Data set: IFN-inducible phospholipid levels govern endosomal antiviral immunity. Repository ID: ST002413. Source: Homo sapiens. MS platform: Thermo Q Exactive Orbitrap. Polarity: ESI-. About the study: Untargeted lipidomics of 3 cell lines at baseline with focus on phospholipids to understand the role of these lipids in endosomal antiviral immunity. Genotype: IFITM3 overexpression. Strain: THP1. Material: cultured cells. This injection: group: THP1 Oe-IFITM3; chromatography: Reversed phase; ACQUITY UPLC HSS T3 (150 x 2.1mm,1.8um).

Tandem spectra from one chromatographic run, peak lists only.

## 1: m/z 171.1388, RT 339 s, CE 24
#Mass	int
59.0123	8.6
75.0061	6.6
77.0786	7.1
89.0231	16.3
127.1118	19.9
144.9989	12.8
153.0917	8.6
154.8021	7.1
171.1385	100.0

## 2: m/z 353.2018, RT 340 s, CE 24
#Mass	int
62.9794	2.6
66.0797	2.0
96.9587	3.4
315.9278	3.6
353.2011	100.0

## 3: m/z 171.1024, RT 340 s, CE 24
#Mass	int
59.0124	8.5
83.0238	17.8
89.0231	21.4
99.9506	9.8
100.0300	8.5
109.9615	11.2
125.0959	10.5
127.1118	32.2
141.9606	9.6
147.9781	9.9
171.1021	100.0

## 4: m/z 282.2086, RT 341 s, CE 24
#Mass	int
56.8985	26.5
97.0155	30.2
135.1773	26.7
209.8976	24.6
282.2086	100.0

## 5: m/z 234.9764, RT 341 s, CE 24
#Mass	int
59.0125	100.0
92.8910	1.3
169.0590	1.5
175.9619	1.5
191.9838	6.7
207.9523	5.6
234.9757	4.1

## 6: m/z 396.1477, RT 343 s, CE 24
#Mass	int
127.0064	18.6
167.0720	20.6
184.1641	20.5
267.1639	16.3
311.1691	100.0
312.1715	23.9
369.9388	19.6

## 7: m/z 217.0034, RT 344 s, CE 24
#Mass	int
59.0125	100.0
61.9870	7.4
116.9278	4.5
171.8863	5.1
174.9922	68.0
199.8498	8.6
215.0099	10.2
217.0029	52.5

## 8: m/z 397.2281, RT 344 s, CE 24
#Mass	int
84.9641	5.4
311.1694	20.9
329.8001	6.6
368.9463	6.9
397.2278	100.0

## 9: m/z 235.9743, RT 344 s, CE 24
#Mass	int
58.9877	1.1
59.0125	100.0
60.0159	2.0
74.9630	1.1
92.0726	1.8
115.1182	1.4
191.9836	6.7
207.9518	3.7
235.9728	2.3

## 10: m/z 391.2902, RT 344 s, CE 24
#Mass	int
59.0125	100.0
60.0162	3.3
92.0767	5.2
155.1454	4.7

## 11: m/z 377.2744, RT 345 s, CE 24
#Mass	int
73.9088	49.5
88.0234	54.5
92.0746	100.0
135.0434	53.6
146.1270	61.8

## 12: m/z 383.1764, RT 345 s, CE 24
#Mass	int
52.0544	11.6
59.0126	100.0
85.8783	11.4
345.8966	13.7

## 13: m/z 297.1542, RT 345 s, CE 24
#Mass	int
91.0229	2.3
97.1352	2.6
101.8494	2.5
183.0135	3.2
295.2292	5.7
297.1537	100.0

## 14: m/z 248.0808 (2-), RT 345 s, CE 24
#Mass	int
59.0124	32.1
62.9748	21.9
67.9599	27.1
84.5672	21.4
92.4969	26.4
124.3517	27.1
138.2476	24.9
160.1047	27.2
231.2145	26.3
236.0696	27.2
248.0805	100.0
290.9212	25.2
374.5398	31.3
414.2597	27.3

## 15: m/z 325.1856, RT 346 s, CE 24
#Mass	int
118.9055	1.7
128.1562	1.4
147.8990	1.5
262.7743	1.6
281.2932	1.6
325.1852	100.0

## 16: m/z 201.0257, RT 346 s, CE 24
#Mass	int
59.0125	100.0
78.9420	5.9
89.9096	4.9
104.0467	6.6
116.9275	40.5
157.0352	8.3
199.1342	12.3
199.1702	73.3
201.0256	29.5

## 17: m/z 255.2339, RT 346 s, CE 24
#Mass	int
253.2178	1.4
255.2334	100.0

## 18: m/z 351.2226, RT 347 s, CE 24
#Mass	int
87.9682	17.9
251.8616	20.5
272.7816	21.4
351.2205	100.0

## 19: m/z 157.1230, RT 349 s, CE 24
#Mass	int
57.0329	3.7
57.9745	3.8
59.0124	9.0
89.0228	3.5
98.9380	8.3
99.9246	7.9
100.9325	27.3
110.8519	3.3
113.0962	7.7
113.9251	21.5
115.9196	97.0
116.9273	7.2
139.0765	4.4
145.0211	3.7
157.1227	100.0

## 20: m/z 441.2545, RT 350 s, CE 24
#Mass	int
50.2413	3.5
58.3573	3.4
67.2918	3.7
92.6784	4.2
103.2244	3.5
143.6339	4.0
289.6192	4.9
429.8571	4.5
441.2536	100.0

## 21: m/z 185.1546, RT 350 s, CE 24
#Mass	int
59.0126	13.4
92.0753	11.2
115.9199	13.2
141.0910	16.9
159.0145	18.7
185.1544	100.0

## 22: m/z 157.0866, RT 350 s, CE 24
#Mass	int
57.0330	3.6
57.9744	8.7
59.0124	16.1
89.0229	4.4
98.9381	6.4
100.9324	30.0
111.0802	5.7
113.0962	14.5
113.9251	24.2
115.9197	100.0
116.9276	7.4
135.9828	3.8
157.0864	36.1

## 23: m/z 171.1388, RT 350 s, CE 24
#Mass	int
59.0128	8.7
61.9868	7.7
66.9949	7.5
71.0488	6.8
89.0231	15.4
92.0751	11.3
114.9237	7.2
125.9612	7.2
127.1119	39.9
144.9980	13.3
171.1384	100.0

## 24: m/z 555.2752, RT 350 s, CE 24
#Mass	int
106.0463	33.9
119.1495	34.2
152.9953	41.9
325.1683	40.9
327.2336	100.0
555.2716	45.7

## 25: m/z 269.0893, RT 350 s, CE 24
#Mass	int
59.0126	100.0
128.0874	17.6
223.1401	16.5

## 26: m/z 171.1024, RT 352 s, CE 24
#Mass	int
59.0125	8.0
83.0238	8.1
83.1184	8.7
89.0231	19.6
127.1120	22.2
140.9078	8.6
153.0918	12.0
168.9882	10.5
169.0867	10.2
169.1221	11.5
171.1019	100.0

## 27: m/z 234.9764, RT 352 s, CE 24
#Mass	int
59.0125	100.0
182.1891	1.6
190.9868	2.0
191.9835	9.2
207.9517	4.0
208.9501	1.8
233.1551	3.1
234.9759	3.1

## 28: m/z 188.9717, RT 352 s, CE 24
#Mass	int
59.0124	34.7
61.9870	21.8
135.1080	12.0
159.0143	48.5
160.0157	17.0
160.9766	100.0
187.1345	20.5

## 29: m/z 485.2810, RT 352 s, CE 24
#Mass	int
92.0755	10.7
233.7811	9.9
396.9483	10.5
457.3714	13.9
464.2708	12.1
485.2805	100.0

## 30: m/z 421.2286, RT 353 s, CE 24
#Mass	int
59.0129	14.8
80.9639	100.0
92.0714	15.8
92.0762	24.4
198.2157	15.6
421.2271	29.5
